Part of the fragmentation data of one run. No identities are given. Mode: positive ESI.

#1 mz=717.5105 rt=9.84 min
153.048; 226
153.053; 682
182.099; 198
239.239; 198
309.281; 218
310.285; 214
412.332; 210
439.356; 220
447.305; 451
461.318; 724
461.341; 999
462.336; 185
551.528; 206
565.530; 609
566.532; 592
587.502; 692
588.488; 463
588.515; 230

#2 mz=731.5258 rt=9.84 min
181.075; 303
181.085; 223
461.328; 425
461.345; 350
475.340; 999
476.332; 216
476.355; 259
489.345; 252
489.363; 397
490.362; 258
503.371; 336
523.475; 231
526.495; 331
559.476; 297
573.478; 288
573.496; 433
574.495; 323
731.531; 358

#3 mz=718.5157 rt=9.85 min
153.053; 273
167.069; 169
439.338; 320
440.340; 217
447.301; 405
447.322; 202
448.305; 229
461.319; 496
461.336; 536
463.324; 257
475.347; 254
565.516; 999
565.547; 292
566.517; 278
566.537; 256
587.478; 220
587.516; 605
588.499; 191

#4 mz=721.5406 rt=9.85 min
282.912; 285
309.284; 201
320.319; 201
321.241; 277
325.220; 294
409.291; 185
410.196; 218
437.240; 235
481.368; 226
505.652; 252
519.789; 411
521.384; 210
538.481; 210
560.607; 201
603.380; 218
649.442; 361
673.642; 210
721.544; 999

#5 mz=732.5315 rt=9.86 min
181.086; 717
181.094; 649
195.103; 446
257.230; 264
307.167; 323
453.363; 669
454.369; 311
461.332; 689
475.343; 999
476.351; 525
489.344; 293
489.360; 538
504.391; 264
537.492; 581
545.466; 335
551.495; 323
553.511; 329
559.456; 411

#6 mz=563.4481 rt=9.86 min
153.056; 377
174.129; 428
195.069; 360
250.192; 514
311.158; 857
314.334; 394
329.964; 411
360.295; 668
397.248; 377
421.156; 377
430.303; 360
433.314; 891
435.283; 394
447.315; 583
492.826; 480
508.028; 411
525.627; 497
546.491; 999

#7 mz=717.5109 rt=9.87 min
153.053; 237
169.150; 273
309.276; 487
401.923; 189
411.313; 181
447.318; 860
461.335; 630
462.338; 202
463.316; 349
463.341; 374
475.345; 319
551.505; 424
565.526; 999
566.532; 764
587.496; 540
587.517; 464
588.500; 295
595.223; 189

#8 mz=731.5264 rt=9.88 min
181.083; 196
440.368; 88
453.359; 105
454.382; 84
461.340; 148
474.740; 129
475.339; 999
475.364; 230
477.352; 96
489.356; 302
503.374; 113
537.486; 123
551.504; 195
552.542; 88
560.475; 119
573.488; 194
573.505; 227
621.362; 105

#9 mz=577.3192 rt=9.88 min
169.047; 102
239.242; 105
282.272; 76
299.164; 88
319.155; 107
321.125; 137
321.137; 92
425.318; 235
425.337; 280
447.296; 391
447.315; 999
448.287; 83
448.317; 419
448.337; 85
449.324; 171
462.324; 102
537.486; 83
577.327; 100

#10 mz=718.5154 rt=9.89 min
153.044; 296
153.051; 353
425.327; 480
439.340; 396
447.299; 302
447.313; 380
448.311; 276
461.310; 326
461.329; 321
461.345; 439
462.318; 308
463.342; 286
565.527; 999
566.537; 238
587.500; 761
587.530; 326
588.471; 286
588.514; 704

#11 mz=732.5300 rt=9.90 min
182.087; 252
195.100; 916
461.336; 511
475.356; 999
476.343; 322
476.364; 379
477.360; 304
481.394; 369
489.362; 563
520.420; 311
551.536; 388
565.507; 272
573.488; 407
575.483; 298
614.458; 272
702.163; 330
705.870; 259
715.673; 466

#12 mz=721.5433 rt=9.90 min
259.138; 500
353.916; 411
391.285; 691
404.346; 691
405.202; 397
408.219; 543
420.328; 426
420.346; 397
453.315; 999
492.308; 529
504.158; 397
526.552; 632
553.430; 455
553.573; 500
557.351; 500
635.600; 411
649.885; 411
703.466; 397

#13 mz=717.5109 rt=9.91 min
153.061; 193
211.248; 234
287.154; 206
440.352; 217
447.296; 359
447.316; 487
453.943; 188
461.315; 763
461.335; 999
462.323; 918
565.526; 903
567.520; 298
587.491; 439
587.514; 460
587.540; 317
588.493; 390
601.503; 285
717.518; 334

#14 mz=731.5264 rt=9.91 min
181.083; 418
181.091; 194
195.096; 189
439.374; 189
453.346; 340
461.328; 223
462.327; 336
475.342; 999
476.346; 366
477.357; 298
489.364; 491
508.033; 208
552.499; 261
559.471; 351
573.478; 396
574.480; 172
591.340; 226
645.483; 185

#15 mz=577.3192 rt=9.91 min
157.160; 136
307.172; 105
321.138; 413
322.133; 268
349.154; 184
349.274; 123
361.723; 127
367.005; 167
373.848; 119
447.301; 999
447.328; 591
448.291; 118
448.316; 616
449.288; 114
496.247; 114
505.231; 110
521.379; 250
535.297; 119

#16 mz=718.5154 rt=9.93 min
153.056; 463
167.068; 248
305.219; 289
433.302; 235
439.340; 407
447.308; 902
447.328; 232
448.328; 235
461.322; 435
461.351; 285
462.328; 378
475.341; 483
565.523; 542
565.543; 248
566.526; 269
587.493; 350
587.509; 999
588.522; 361

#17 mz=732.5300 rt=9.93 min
181.080; 509
296.300; 342
421.336; 301
462.336; 383
465.404; 308
475.340; 945
475.355; 551
475.372; 412
475.403; 438
476.348; 452
489.380; 628
519.332; 301
551.518; 966
552.497; 328
555.555; 424
559.474; 308
573.492; 999
594.318; 301

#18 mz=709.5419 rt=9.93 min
233.193; 351
244.156; 454
269.191; 322
277.242; 542
309.287; 644
311.305; 999
315.323; 366
319.229; 381
325.235; 483
325.272; 308
394.211; 454
458.345; 351
461.369; 776
496.284; 322
517.380; 308
523.403; 351
536.309; 337
563.458; 674

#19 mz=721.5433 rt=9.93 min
169.198; 666
185.077; 904
197.052; 666
238.148; 761
251.125; 666
281.732; 666
293.143; 642
307.181; 808
407.303; 808
413.042; 690
478.382; 904
574.394; 785
577.538; 785
598.713; 927
616.458; 832
622.544; 999
649.413; 880
674.435; 904

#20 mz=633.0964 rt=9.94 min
633.151; 999
633.435; 7
633.546; 208

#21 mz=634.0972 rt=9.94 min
633.151; 999
633.447; 7
633.547; 185
634.152; 659
634.551; 74

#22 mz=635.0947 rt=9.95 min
633.542; 999

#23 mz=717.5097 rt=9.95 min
153.060; 264
241.243; 167
326.195; 237
425.329; 171
426.341; 198
427.335; 202
439.351; 334
447.314; 778
453.364; 180
461.314; 355
461.331; 803
463.272; 154
475.357; 233
565.529; 999
566.520; 277
587.526; 418
707.814; 185
717.510; 176

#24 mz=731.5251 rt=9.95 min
181.079; 536
195.108; 367
239.232; 266
439.337; 215
453.350; 367
461.332; 399
461.387; 357
467.381; 224
475.328; 353
475.345; 999
475.372; 256
489.369; 211
551.498; 481
551.531; 202
551.567; 179
573.472; 317
573.493; 238
594.513; 188

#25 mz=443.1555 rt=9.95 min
157.077; 89
220.041; 56
266.997; 51
296.147; 54
319.220; 51
324.976; 97
324.994; 54
341.010; 205
341.027; 999
356.298; 81
363.242; 191
368.270; 65
400.298; 51
402.950; 51
404.203; 70
405.191; 59
406.343; 70
413.314; 75

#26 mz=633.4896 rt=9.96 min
633.150; 999
633.545; 71

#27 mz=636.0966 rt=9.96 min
635.150; 999
635.411; 6
635.526; 11
635.571; 5
636.150; 385
636.563; 5

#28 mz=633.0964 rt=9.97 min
633.151; 999
633.441; 8
633.546; 133

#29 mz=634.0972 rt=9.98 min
633.150; 999
633.389; 5
633.436; 7
633.464; 6
633.547; 201
634.151; 665
634.450; 5
634.552; 75
634.588; 7

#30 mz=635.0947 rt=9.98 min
633.543; 999

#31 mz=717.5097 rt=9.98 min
181.086; 166
197.084; 136
211.202; 169
425.327; 189
433.283; 182
433.299; 139
439.336; 202
447.312; 936
461.328; 930
462.335; 268
463.319; 167
551.233; 205
552.520; 165
565.506; 599
565.539; 286
566.540; 486
573.514; 199
587.511; 999

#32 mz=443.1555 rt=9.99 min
156.134; 610
158.963; 305
207.032; 339
207.088; 305
207.105; 356
283.261; 356
307.260; 322
307.282; 661
325.283; 474
341.026; 999
351.286; 423
353.217; 356
356.273; 339
401.266; 339
403.329; 915
405.019; 339
405.305; 457
434.780; 762

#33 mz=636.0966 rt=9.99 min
200.868; 698
284.272; 444
305.012; 397
309.282; 872
330.682; 428
381.154; 650
381.363; 793
394.231; 349
397.184; 365
407.255; 555
452.244; 381
467.374; 381
490.359; 539
491.329; 746
543.417; 381
581.424; 492
598.523; 381
634.553; 999

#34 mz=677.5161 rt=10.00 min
233.193; 220
275.254; 212
284.273; 205
309.301; 281
348.231; 205
351.219; 235
363.319; 205
376.335; 531
379.147; 250
384.344; 228
421.248; 190
491.331; 220
511.420; 228
577.494; 250
640.582; 205
661.566; 197
663.636; 228
677.520; 999

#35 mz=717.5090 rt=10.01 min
153.051; 476
225.226; 151
433.290; 161
439.342; 473
447.296; 294
461.325; 923
461.345; 251
462.341; 228
475.336; 161
551.510; 173
565.524; 999
566.525; 243
566.552; 179
567.557; 151
587.510; 680
588.505; 400
589.509; 210
615.454; 216

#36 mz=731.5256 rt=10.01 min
181.080; 450
189.115; 191
195.099; 219
309.749; 146
405.245; 204
447.371; 152
453.357; 246
461.318; 292
475.343; 999
476.344; 259
489.356; 525
489.381; 136
490.370; 243
551.519; 334
573.478; 605
573.514; 334
574.513; 162
579.548; 149

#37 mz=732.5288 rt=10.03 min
155.105; 268
181.078; 268
195.097; 542
223.135; 433
265.141; 535
265.172; 293
415.279; 389
421.245; 319
462.328; 293
467.371; 272
475.330; 969
475.356; 999
476.355; 746
489.349; 618
505.322; 503
573.493; 281
577.349; 370
603.382; 510

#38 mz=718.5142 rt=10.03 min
153.050; 209
433.302; 191
447.296; 255
447.314; 265
447.328; 130
461.326; 999
462.325; 167
462.345; 164
475.334; 127
551.516; 167
565.523; 650
565.542; 163
566.513; 143
566.535; 147
587.492; 279
587.519; 364
588.501; 427
616.512; 145

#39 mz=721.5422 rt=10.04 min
240.048; 596
265.152; 333
321.160; 319
339.307; 375
374.146; 749
376.891; 305
411.310; 527
427.213; 291
431.262; 333
437.324; 291
461.318; 957
504.408; 444
520.362; 583
537.758; 388
576.026; 305
586.432; 999
679.645; 583
701.228; 375

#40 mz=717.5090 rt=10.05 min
153.051; 379
183.063; 152
206.097; 126
335.229; 133
425.332; 247
439.347; 276
447.297; 182
447.319; 503
448.311; 463
461.324; 767
461.358; 168
551.522; 192
559.470; 115
565.521; 999
566.527; 517
587.506; 414
587.532; 192
588.516; 189

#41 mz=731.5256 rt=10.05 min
181.082; 377
195.096; 121
309.143; 111
377.235; 157
405.226; 129
453.357; 202
461.302; 121
467.370; 120
475.339; 999
475.368; 181
476.332; 189
476.359; 147
489.353; 689
551.515; 118
573.480; 184
573.506; 241
575.554; 134
668.279; 175

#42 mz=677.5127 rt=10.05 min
295.071; 377
355.137; 463
367.165; 405
448.358; 594
502.368; 377
522.370; 377
525.377; 377
637.460; 391
640.562; 565
641.088; 391
641.564; 999

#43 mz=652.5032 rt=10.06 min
283.258; 999
284.262; 311
284.275; 286
297.276; 434
297.289; 367
615.547; 255

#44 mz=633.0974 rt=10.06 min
171.104; 613
262.165; 681
309.273; 863
309.283; 704
398.155; 658
433.283; 772
461.342; 772
464.325; 931
475.404; 999
478.333; 772

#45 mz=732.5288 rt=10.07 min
181.083; 300
195.102; 295
421.227; 158
449.304; 115
453.365; 138
462.326; 160
475.337; 999
476.351; 168
477.320; 146
477.347; 164
489.343; 313
505.362; 138
551.505; 644
552.511; 188
559.478; 194
573.490; 249
577.342; 182
691.607; 126

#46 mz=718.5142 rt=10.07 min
153.048; 255
239.242; 224
425.325; 238
433.293; 245
439.347; 666
447.305; 788
447.323; 329
448.309; 286
461.328; 769
475.337; 267
565.503; 255
565.525; 999
587.484; 717
587.509; 510
587.530; 235
588.493; 317
588.517; 323
660.902; 235

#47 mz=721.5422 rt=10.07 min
400.161; 288
411.291; 153
419.248; 176
435.276; 335
439.385; 188
462.335; 123
463.314; 558
523.238; 129
533.327; 129
566.364; 123
567.456; 165
568.802; 270
575.442; 147
578.400; 129
583.219; 270
585.396; 129
702.665; 135
721.531; 999

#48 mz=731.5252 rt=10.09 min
181.079; 159
181.088; 320
319.226; 92
453.385; 100
461.330; 407
475.344; 999
476.326; 105
476.351; 333
489.360; 190
503.387; 110
504.387; 110
551.509; 240
552.500; 171
554.706; 100
573.479; 253
573.501; 160
573.913; 98
715.594; 269

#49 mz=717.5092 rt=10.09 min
153.052; 478
153.058; 196
309.271; 158
368.227; 298
426.330; 241
433.295; 155
434.289; 177
439.349; 166
447.307; 703
447.329; 314
461.326; 999
462.328; 344
462.341; 300
464.222; 155
565.517; 882
565.545; 173
587.508; 640
588.490; 445

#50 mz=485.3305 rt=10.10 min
159.117; 226
166.058; 236
173.103; 387
204.125; 387
218.953; 591
226.043; 236
253.092; 204
277.702; 301
285.810; 387
351.280; 354
417.248; 999
440.273; 215
444.203; 226
444.219; 860
445.269; 322
448.321; 215
453.319; 311
466.479; 204

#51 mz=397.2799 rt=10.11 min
163.154; 579
172.115; 599
227.203; 739
244.160; 659
250.140; 399
270.294; 399
281.248; 360
283.265; 479
284.265; 999
301.178; 479
311.300; 399
326.305; 460
331.077; 380
339.251; 519
356.121; 479
356.162; 539
360.217; 420
367.293; 559

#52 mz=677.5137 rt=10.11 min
297.264; 346
297.279; 664
309.274; 598
319.836; 412
363.816; 299
381.310; 533
394.382; 337
405.232; 309
405.929; 467
442.740; 290
455.204; 486
460.340; 290
467.053; 402
621.355; 309
640.542; 383
640.573; 608
641.567; 456
677.505; 999

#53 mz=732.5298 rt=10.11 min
195.091; 194
195.103; 251
239.236; 160
439.334; 244
447.312; 467
453.352; 160
461.314; 338
463.331; 154
475.341; 999
476.324; 165
476.342; 307
481.390; 213
490.356; 136
490.389; 150
551.500; 188
552.511; 150
560.468; 136
573.496; 377

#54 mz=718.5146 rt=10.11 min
225.256; 215
331.926; 221
441.324; 155
447.310; 949
448.308; 196
453.351; 149
453.374; 178
461.313; 578
461.331; 580
463.326; 171
475.338; 218
565.505; 301
565.530; 999
566.523; 174
587.497; 534
587.515; 671
588.513; 491
588.532; 160

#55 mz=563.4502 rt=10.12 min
235.174; 666
238.228; 721
268.270; 721
279.186; 555
280.786; 999
320.197; 832
334.201; 582
372.240; 694
385.306; 749
393.226; 582
411.298; 610
419.301; 777
421.270; 666
436.272; 694
484.036; 888
525.337; 582
526.378; 610
530.424; 721

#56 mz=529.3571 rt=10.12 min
219.098; 350
233.144; 400
247.119; 300
248.153; 300
251.113; 300
311.296; 416
323.977; 333
331.163; 316
379.291; 999
395.137; 433
399.214; 466
455.318; 466
461.311; 333
463.219; 366
488.234; 699
503.171; 350
514.433; 400
529.363; 516

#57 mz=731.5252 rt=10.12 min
181.077; 317
181.087; 251
377.242; 136
407.722; 154
454.375; 133
462.331; 136
466.200; 157
475.334; 678
475.361; 230
489.362; 999
503.376; 318
537.491; 142
551.507; 477
552.528; 230
573.498; 593
574.495; 139
575.520; 151
598.719; 139

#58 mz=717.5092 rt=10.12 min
419.291; 327
433.284; 345
439.342; 273
447.299; 473
447.315; 404
448.323; 286
461.315; 379
461.331; 900
462.323; 485
462.341; 302
462.744; 332
551.508; 269
565.510; 590
565.531; 631
566.515; 277
566.549; 359
587.499; 999
587.521; 762

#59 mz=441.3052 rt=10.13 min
150.977; 439
189.104; 439
246.763; 658
307.261; 975
323.247; 439
326.937; 999
359.209; 560
385.330; 731
415.285; 487
417.257; 439
432.805; 439
433.177; 463

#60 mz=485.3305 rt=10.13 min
217.088; 418
227.158; 418
278.147; 442
332.126; 418
339.164; 836
340.316; 558
345.149; 418
377.314; 999
412.306; 418
422.212; 488
426.340; 465
443.193; 418
443.208; 898
443.304; 534
445.220; 511
447.337; 511
448.352; 442
469.004; 790

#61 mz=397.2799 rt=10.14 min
189.166; 757
254.222; 575
263.174; 575
316.344; 605
320.215; 848
320.229; 848
334.982; 605
337.160; 696
355.138; 999
357.178; 817
358.149; 757
359.158; 545
363.281; 545

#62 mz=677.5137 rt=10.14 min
191.178; 493
236.206; 370
280.275; 999
440.342; 342
487.232; 548
488.883; 383
504.351; 493
524.491; 452
536.478; 329
618.606; 794
619.470; 315
635.486; 315
641.566; 475
641.585; 455

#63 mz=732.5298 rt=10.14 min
181.084; 609
197.065; 184
209.114; 163
377.310; 139
416.457; 176
447.316; 237
475.331; 366
475.352; 999
476.338; 286
489.360; 127
505.372; 172
551.532; 167
559.478; 172
598.938; 127
601.516; 135
603.332; 151
640.626; 139
732.537; 212

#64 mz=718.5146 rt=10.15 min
153.052; 507
433.299; 337
447.306; 999
461.315; 549
461.337; 686
462.318; 261
463.348; 221
467.835; 267
537.500; 382
565.540; 302
566.523; 288
566.538; 321
573.464; 342
587.488; 372
587.510; 529
588.492; 367
588.519; 256
624.878; 282

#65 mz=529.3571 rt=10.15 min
269.243; 41
279.228; 41
283.157; 93
311.994; 61
315.353; 41
351.219; 45
432.237; 43
437.368; 43
445.795; 54
465.056; 237
485.367; 43
486.364; 54
487.230; 999
487.259; 178
487.311; 43
488.235; 223
489.217; 86
489.236; 52

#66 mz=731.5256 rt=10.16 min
181.082; 328
195.098; 123
321.171; 87
453.381; 71
475.314; 173
475.343; 999
476.338; 460
489.341; 180
489.361; 169
490.367; 289
504.383; 93
528.008; 102
551.509; 146
559.460; 89
573.467; 131
573.489; 162
581.556; 80
601.541; 155

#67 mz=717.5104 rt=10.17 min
153.053; 584
154.063; 280
239.241; 311
405.349; 217
439.333; 183
447.302; 502
447.317; 430
461.310; 194
461.328; 725
565.510; 345
565.535; 999
566.527; 290
575.464; 280
587.355; 183
587.484; 345
587.515; 326
588.500; 434
717.514; 426

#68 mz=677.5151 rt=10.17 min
169.047; 566
253.756; 577
295.210; 288
297.274; 268
309.274; 381
489.391; 257
504.428; 443
508.393; 237
548.383; 577
563.377; 288
574.729; 278
608.062; 371
640.552; 999
640.578; 340
641.559; 278
642.589; 257
648.306; 247
658.641; 247

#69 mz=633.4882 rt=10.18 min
309.284; 249
333.223; 348
374.150; 256
379.158; 405
380.255; 313
502.083; 256
622.083; 405
633.488; 999

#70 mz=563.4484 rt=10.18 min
153.050; 353
266.779; 441
269.117; 367
281.040; 323
375.280; 382
391.321; 279
397.426; 279
406.300; 411
407.275; 294
409.189; 485
423.243; 294
441.801; 573
468.332; 279
502.452; 426
526.044; 308
552.976; 999
553.903; 367
555.125; 500

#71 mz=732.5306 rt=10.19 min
181.079; 202
195.091; 197
267.922; 209
347.257; 253
429.321; 214
453.361; 379
453.381; 200
475.333; 999
475.350; 761
476.348; 412
489.346; 262
490.365; 198
537.479; 209
538.498; 257
538.523; 227
551.497; 484
559.489; 231
573.497; 431

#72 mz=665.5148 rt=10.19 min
198.052; 72
281.252; 61
283.264; 999
293.212; 72
311.284; 237
311.299; 886
334.930; 77
368.145; 69
393.229; 123
399.800; 64
402.221; 61
406.491; 110
461.763; 64
502.325; 82
609.550; 284
625.249; 90
628.580; 72
665.507; 133

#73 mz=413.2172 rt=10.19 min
158.962; 109
177.165; 131
235.197; 109
247.202; 98
251.243; 142
278.898; 262
283.273; 126
295.222; 104
295.262; 109
297.278; 398
359.219; 109
371.163; 999
372.166; 175
373.218; 104
374.158; 109
374.295; 186
375.157; 115
394.270; 131

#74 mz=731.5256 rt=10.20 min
235.102; 401
439.356; 377
453.364; 376
461.346; 276
475.334; 543
475.351; 999
476.336; 708
476.359; 634
481.395; 323
489.357; 460
551.489; 377
551.517; 455
552.511; 323
559.467; 294
559.499; 274
565.519; 411
573.480; 308
652.531; 338

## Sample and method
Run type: blank
Method: UPLC-QTOF DDA MS/MS, 1 uL injection
Study: Zostera 171106 CDWpeak 150-1200mz
